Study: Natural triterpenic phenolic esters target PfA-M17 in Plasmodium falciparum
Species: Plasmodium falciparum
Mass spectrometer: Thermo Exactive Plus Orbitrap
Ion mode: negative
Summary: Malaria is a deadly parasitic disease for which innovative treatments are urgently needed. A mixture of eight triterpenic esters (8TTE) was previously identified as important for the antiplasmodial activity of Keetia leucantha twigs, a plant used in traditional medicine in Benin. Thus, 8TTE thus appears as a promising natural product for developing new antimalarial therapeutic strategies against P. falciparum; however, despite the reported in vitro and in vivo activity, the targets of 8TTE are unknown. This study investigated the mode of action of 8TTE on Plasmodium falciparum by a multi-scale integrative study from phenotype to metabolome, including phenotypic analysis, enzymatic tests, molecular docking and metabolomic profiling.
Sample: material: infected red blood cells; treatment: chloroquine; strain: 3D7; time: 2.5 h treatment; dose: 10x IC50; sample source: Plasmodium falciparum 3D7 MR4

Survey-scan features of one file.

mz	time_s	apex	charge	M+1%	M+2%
555.472	1166	1.0e6	-	-	-
557.488	1166	6.4e5	-	-	-
623.498	1166	5.9e5	-	-	-
707.493	1166	5.7e5	-	-	-
313.212	1167	3.5e6	1	15	-
290.196	1167	2.4e6	-	-	-
543.473	1167	1.2e6	-	-	-
719.530	1167	1.0e6	1	39	-
665.520	1167	9.8e5	1	36	-
579.472	1167	9.3e5	-	-	-
665.484	1167	9.3e5	-	-	-
720.660	1167	8.5e5	-	-	-
543.223	1167	8.3e5	-	-	-
610.551	1167	7.3e5	-	-	-
429.276	1167	7.2e5	-	-	-
408.308	1167	6.0e5	-	-	-
667.499	1167	4.6e6	1	45	8
294.218	1167	4.1e6	1	15	-
357.275	1167	3.6e6	1	17	-
356.207	1167	3.0e6	1	19	-
320.222	1167	2.8e6	1	19	-
568.431	1167	2.0e6	1	28	-
473.283	1167	1.8e6	1	20	-
716.483	1167	1.6e6	1	46	-
634.478	1167	1.3e6	1	35	-
681.515	1167	1.2e6	1	48	-
349.189	1167	7.9e5	-	-	-
583.504	1167	7.4e5	-	-	-
597.520	1167	6.9e5	-	-	-
716.531	1167	6.2e5	-	-	-
681.478	1167	6.0e5	-	-	-
690.504	1167	6.0e5	-	-	-
626.546	1167	5.9e5	-	-	-
527.478	1168	1.6e6	1	41	-
336.217	1168	1.4e6	1	22	-
403.235	1168	1.0e6	-	-	-
663.468	1168	8.8e5	-	-	-
260.186	1168	5.1e6	1	14	14
295.202	1168	4.3e6	1	17	-
593.524	1168	2.6e6	1	39	-
408.238	1168	2.1e6	1	24	-
662.582	1168	1.1e6	1	41	-
782.635	1168	1.0e6	1	51	-
703.536	1169	1.5e6	1	46	-
302.188	1169	1.1e6	1	25	37
691.498	1169	6.1e5	-	-	-
435.285	1170	3.0e6	1	27	-
325.201	1170	2.7e6	-	-	-
336.217	1170	1.4e6	1	21	-
450.346	1170	1.2e6	-	-	-
354.264	1170	8.7e5	-	-	-
526.221	1170	5.7e5	-	-	-
636.530	1170	3.3e6	1	36	-
371.245	1170	2.7e6	1	39	35
474.390	1170	1.6e6	1	27	-
359.210	1170	1.3e6	-	-	-
384.274	1170	1.0e6	-	-	-
263.212	1170	1.0e6	-	-	-
355.296	1170	8.2e5	-	-	-
526.384	1170	6.9e5	-	-	-
431.311	1170	6.6e5	-	-	-
298.238	1170	6.2e5	-	-	-
323.233	1171	2.8e6	1	21	-
634.441	1171	7.2e5	-	-	-
336.228	1171	6.1e5	-	-	-
566.415	1171	3.2e6	1	34	-
536.369	1171	2.8e6	1	30	-
609.457	1171	2.5e6	1	38	-
355.259	1171	2.4e6	1	22	-
620.425	1171	1.6e6	1	36	-
311.205	1171	1.5e6	-	-	-
349.248	1171	1.5e6	-	-	-
280.178	1171	1.4e6	-	-	-
514.283	1171	6.3e5	-	-	-
552.400	1171	6.2e5	-	-	-
606.410	1171	6.1e5	-	-	-
294.206	1172	2.2e6	1	19	-
409.269	1172	2.1e6	1	26	-
590.416	1172	1.1e6	-	-	-
441.405	1172	9.7e5	-	-	-
537.400	1172	6.9e5	-	-	-
265.180	1172	6.5e5	-	-	-
644.462	1172	9.5e5	-	-	-
286.201	1173	3.1e6	1	18	-
633.446	1173	2.7e6	1	36	-
360.219	1173	1.9e6	-	-	-
316.227	1173	1.2e6	-	-	-
555.400	1173	1.1e6	1	32	-
597.410	1173	9.1e5	1	32	-
622.441	1173	8.5e5	-	-	-
294.170	1173	8.4e5	-	-	-
279.159	1173	3.7e6	1	16	-
318.227	1173	2.4e6	1	18	-
525.389	1173	1.5e6	1	27	-
592.430	1173	9.4e5	-	-	-
591.436	1173	8.9e5	-	-	-
564.400	1173	5.7e5	-	-	-
567.400	1174	3.5e6	1	36	-
265.191	1174	2.0e6	1	18	-
661.551	1174	1.3e6	1	40	-
535.410	1174	1.3e6	1	29	-
598.442	1174	1.1e6	1	35	-
404.225	1174	1.0e6	-	-	-
422.290	1174	1.0e6	-	-	-
618.446	1174	9.4e5	-	-	-
527.405	1174	6.7e5	-	-	-
624.457	1174	6.3e5	-	-	-
364.212	1174	6.1e5	-	-	-
606.447	1174	6.0e5	-	-	-
649.441	1174	5.8e5	-	-	-
385.306	1175	4.9e6	1	24	-
350.233	1175	4.7e6	1	22	-
568.431	1175	3.9e6	1	31	-
370.214	1175	3.0e6	1	26	35
619.431	1175	2.5e6	1	32	-
374.215	1175	2.0e6	-	-	-
595.504	1175	1.5e6	1	38	-
579.400	1175	1.4e6	-	-	-
569.416	1175	1.4e6	1	27	-
410.254	1175	1.3e6	1	24	-
604.468	1175	1.2e6	-	-	-
400.232	1175	1.2e6	-	-	-
580.431	1175	1.1e6	1	32	-
636.457	1175	1.0e6	-	-	-
330.208	1175	9.8e5	-	-	-
336.253	1175	9.7e5	-	-	-
495.343	1175	9.3e5	-	-	-
620.462	1175	8.3e5	-	-	-
497.358	1175	8.0e5	-	-	-
373.220	1175	7.8e5	-	-	-
553.421	1175	6.4e5	-	-	-
515.368	1175	6.4e5	-	-	-
427.353	1175	6.2e5	-	-	-
582.410	1175	5.7e5	-	-	-
621.447	1175	5.7e5	-	-	-
285.125	1175	2.5e6	1	15	-
539.405	1175	2.1e6	1	31	-
332.222	1175	1.8e6	1	23	-
343.223	1175	9.1e5	-	-	-
638.473	1175	9.0e5	1	43	-
357.227	1175	7.8e5	-	-	-
335.210	1176	3.9e6	-	-	-
346.222	1176	3.5e6	1	16	-
358.259	1176	3.2e6	1	16	-
549.389	1176	2.5e6	1	39	-
314.233	1176	1.8e6	1	20	-
325.249	1176	1.7e6	1	16	-
386.209	1176	1.6e6	1	23	35
337.207	1176	1.3e6	-	-	-
251.176	1176	1.1e6	-	-	-
413.264	1176	1.1e6	-	-	-
316.248	1176	9.7e5	-	-	-
322.238	1176	9.3e5	-	-	-
347.209	1176	6.7e5	-	-	-
293.186	1176	2.0e6	-	-	-
306.183	1176	1.8e6	-	-	-
334.178	1176	1.5e6	1	17	31
361.225	1176	1.1e6	-	-	-
347.233	1176	1.1e6	-	-	-
392.243	1176	9.7e5	-	-	-
424.342	1176	8.2e5	-	-	-
308.180	1176	5.7e5	-	-	-
563.405	1177	5.3e6	1	31	-
551.405	1177	3.7e6	1	32	-
316.167	1177	3.2e6	1	18	33
464.300	1177	2.2e6	1	29	-
389.243	1177	1.5e6	1	22	27
507.342	1177	7.2e5	-	-	-
334.201	1177	6.2e5	-	-	-
329.243	1178	3.9e6	1	18	-
593.415	1178	2.4e6	1	30	-
581.415	1178	1.7e6	1	33	-
384.238	1178	1.6e6	1	20	-
403.259	1178	1.4e6	1	37	-
292.191	1178	1.4e6	-	-	-
594.447	1178	1.2e6	1	32	-
341.196	1178	8.7e5	-	-	-
436.305	1178	5.9e5	-	-	-
382.259	1179	4.0e6	1	24	-
278.175	1179	3.4e6	1	16	9
430.299	1179	7.6e5	-	-	-
589.421	1179	6.7e5	-	-	-
357.190	1179	6.2e5	-	-	-
372.274	1179	5.4e6	1	19	-
370.258	1179	5.2e6	1	20	-
521.358	1179	1.8e6	1	30	-
509.358	1179	1.7e6	1	29	-
386.254	1179	1.3e6	1	22	-
577.420	1179	1.2e6	-	-	-
424.306	1179	1.2e6	-	-	-
704.556	1179	1.1e6	1	42	-
343.226	1179	9.3e5	-	-	-
561.389	1179	9.2e5	-	-	-
565.420	1179	8.9e5	1	35	-
477.332	1179	8.3e5	-	-	-
573.389	1179	6.6e5	-	-	-
411.358	1180	1.9e6	1	29	-
473.216	1180	1.9e6	1	29	-
575.405	1180	1.1e6	-	-	-
306.206	1180	9.8e5	-	-	-
475.123	1180	7.5e5	2	58	-
607.504	1180	4.5e6	1	34	-
692.556	1180	1.1e6	1	39	-
373.225	1181	1.5e6	1	20	34
290.175	1181	1.2e6	-	-	-
611.535	1181	1.2e6	-	-	-
951.253	1181	9.3e5	1	52	-
447.334	1181	6.4e5	-	-	-
696.588	1181	6.0e5	-	-	-
595.504	1181	3.3e6	1	40	-
626.545	1181	2.5e6	1	40	-
432.330	1181	2.4e6	1	26	-
597.520	1181	2.3e6	1	37	-
593.525	1181	1.3e6	1	35	-
510.226	1181	1.2e6	-	-	-
386.326	1181	1.1e6	-	-	-
636.529	1181	9.6e5	1	43	-
664.561	1181	9.3e5	-	-	-
625.514	1181	9.1e5	1	40	-
408.308	1181	8.8e5	-	-	-
585.519	1181	7.9e5	-	-	-
680.592	1181	7.5e5	-	-	-
662.582	1181	7.3e5	-	-	-
485.431	1181	7.1e5	-	-	-
649.551	1181	6.2e5	-	-	-
438.285	1181	6.1e5	-	-	-
576.509	1181	6.1e5	-	-	-
252.160	1182	5.1e6	1	17	-
439.353	1182	1.8e6	1	26	-
357.311	1182	1.2e6	-	-	-
431.333	1182	1.1e6	-	-	-
389.317	1182	1.1e6	-	-	-
555.472	1182	9.7e5	1	36	-
624.529	1182	5.8e5	-	-	-
553.457	1182	5.7e5	-	-	-
401.337	1182	3.7e6	1	36	-
627.530	1182	1.8e6	1	37	-
640.562	1182	1.1e6	1	40	-
345.230	1182	6.9e5	-	-	-
409.306	1183	2.7e6	1	22	-
339.228	1183	2.4e6	1	20	-
362.282	1183	2.1e6	1	22	31
403.272	1183	1.9e6	1	24	32
328.248	1183	1.7e6	1	20	-
304.168	1183	1.4e6	-	-	-
351.222	1183	1.4e6	-	-	-
336.194	1183	1.3e6	-	-	-
480.343	1183	1.2e6	1	27	-
321.194	1183	1.1e6	-	-	-
577.493	1183	8.3e5	-	-	-
310.202	1184	5.7e6	1	18	-
349.225	1184	4.7e6	-	-	-
311.233	1184	2.8e6	1	21	-
412.269	1184	1.6e6	-	-	-
285.217	1184	1.6e6	1	20	-
421.270	1184	1.4e6	-	-	-
277.144	1184	6.9e5	-	-	-
329.207	1184	6.6e5	-	-	-
351.205	1184	5.9e5	-	-	-
375.249	1184	1.0e6	-	-	-
290.188	1184	8.8e5	-	-	-
314.233	1185	2.2e6	1	20	-
342.264	1185	1.2e6	-	-	-
319.215	1185	9.2e5	-	-	-
346.259	1185	8.7e5	-	-	-
337.212	1185	6.7e5	-	-	-
371.254	1185	2.5e6	-	-	-
608.536	1185	2.0e6	1	38	21
373.233	1185	1.7e6	-	-	-
663.505	1185	5.9e5	-	-	-
313.213	1186	2.0e6	1	17	-
250.180	1186	7.1e5	-	-	-
317.199	1186	5.3e6	1	16	31
281.223	1186	5.0e6	1	17	-
385.270	1187	5.7e6	1	21	-
401.256	1187	1.5e6	1	21	30
352.267	1187	1.1e6	-	-	-
365.280	1187	1.1e6	1	25	-
440.337	1187	9.8e5	-	-	-
508.374	1187	8.8e5	-	-	-
350.233	1188	3.1e6	-	-	-
458.347	1188	7.0e5	-	-	-
327.228	1188	1.2e6	1	19	-
410.326	1188	1.0e6	-	-	-
324.254	1188	7.9e5	-	-	-
279.243	1188	6.9e5	-	-	-
421.246	1188	6.3e5	-	-	-
919.227	1188	5.9e5	1	63	-
459.110	1189	1.7e6	2	52	-
337.249	1189	4.4e6	1	18	-
345.238	1189	2.7e6	1	17	-
341.196	1189	2.6e6	1	19	-
283.191	1189	1.9e6	-	-	-
474.390	1189	1.3e6	1	27	-
484.411	1189	1.2e6	1	32	-
372.258	1189	1.2e6	-	-	-
492.368	1189	1.0e6	-	-	-
265.191	1190	3.5e6	1	17	-
256.227	1190	2.5e6	1	15	-
343.295	1190	2.0e6	1	21	-
306.183	1190	1.7e6	-	-	-
450.346	1190	1.6e6	-	-	-
292.204	1190	1.5e6	-	-	-
369.311	1190	1.2e6	-	-	-
661.551	1190	8.5e5	1	43	-
334.286	1190	8.3e5	-	-	-
313.249	1190	2.4e6	1	19	-
422.290	1190	1.5e6	1	25	-
407.267	1190	7.5e5	-	-	-
272.222	1191	5.1e6	1	17	-
405.251	1191	2.4e6	1	22	28
561.389	1191	8.5e5	1	40	-
365.243	1191	2.4e6	1	21	-
487.410	1191	2.1e6	1	27	-
308.222	1191	1.5e6	1	18	-
355.259	1192	5.7e6	1	21	-
369.275	1192	4.4e6	1	21	-
503.405	1192	3.0e6	1	31	-
515.405	1192	2.8e6	1	28	-
501.390	1192	2.5e6	1	29	-
600.458	1192	1.5e6	1	34	-
525.389	1192	1.4e6	1	29	-
512.405	1192	9.1e5	-	-	-
325.201	1192	9.1e5	-	-	-
539.405	1192	8.5e5	-	-	-
557.488	1192	7.1e5	-	-	-
645.552	1192	6.3e5	-	-	-
336.200	1193	4.2e6	-	-	-
513.389	1193	3.5e6	1	32	-
291.197	1193	2.2e6	-	-	-
335.204	1193	2.1e6	-	-	-
584.463	1193	1.5e6	1	36	-
526.421	1193	1.4e6	1	34	-
388.270	1193	1.2e6	1	21	-
459.343	1193	1.1e6	-	-	-
568.431	1193	9.4e5	-	-	-
389.301	1193	8.9e5	-	-	-
598.442	1193	8.8e5	1	34	-
477.353	1193	7.0e5	-	-	-
586.478	1193	6.6e5	-	-	-
567.436	1193	2.3e6	1	24	-
383.327	1193	1.2e6	1	22	-
372.230	1193	8.6e5	-	-	-
598.478	1193	8.6e5	-	-	-
499.374	1193	8.4e5	-	-	-
529.384	1193	8.2e5	-	-	-
352.248	1194	5.1e6	1	20	-
582.447	1194	4.6e6	1	37	-
494.395	1194	1.2e6	1	36	-
530.416	1194	9.6e5	-	-	-
570.447	1194	6.9e5	-	-	-
624.530	1194	1.4e6	1	33	-
295.238	1194	1.4e6	-	-	-
379.259	1194	1.2e6	-	-	-
511.374	1194	7.8e5	-	-	-
578.415	1194	6.2e5	1	41	-
471.379	1194	6.1e5	-	-	-
634.478	1195	4.7e6	1	39	-
252.196	1195	3.9e6	1	14	-
438.358	1195	3.8e6	1	28	-
257.165	1195	3.3e6	1	15	-
427.316	1195	3.0e6	1	23	18
386.290	1195	2.9e6	1	20	-
320.222	1195	2.4e6	1	20	-
385.306	1195	2.2e6	1	26	-
617.452	1195	1.4e6	1	30	-
403.272	1195	1.3e6	1	22	-
583.432	1195	1.1e6	-	-	-
619.468	1195	1.0e6	-	-	-
652.489	1195	9.8e5	1	35	-
514.421	1195	9.6e5	-	-	-
553.421	1195	8.0e5	-	-	-
540.379	1195	7.4e5	1	53	-
415.353	1195	6.4e5	-	-	-
523.410	1195	6.3e5	-	-	-
535.410	1195	6.2e5	-	-	-
378.228	1195	1.9e6	1	22	-
318.206	1195	1.2e6	-	-	-
364.248	1195	7.6e5	-	-	-
650.510	1195	7.2e5	-	-	-
344.224	1195	7.0e5	-	-	-
321.217	1195	6.9e5	-	-	-
622.478	1195	6.9e5	-	-	-
563.405	1195	6.1e5	-	-	-
632.462	1195	5.9e5	-	-	-
388.231	1196	1.3e6	-	-	-
650.473	1196	9.4e5	1	33	-
626.452	1196	6.1e5	-	-	-
403.259	1196	5.2e6	1	26	-
279.207	1196	4.2e6	1	18	-
392.243	1196	2.3e6	1	26	-
332.222	1196	1.3e6	1	23	-
343.238	1196	7.6e5	-	-	-
385.225	1196	7.5e5	-	-	-
331.215	1196	7.0e5	-	-	-
346.201	1196	6.7e5	-	-	-
262.180	1197	1.8e6	1	17	-
606.447	1197	9.7e5	1	32	-
375.241	1197	9.4e5	-	-	-
566.452	1197	9.4e5	1	35	-
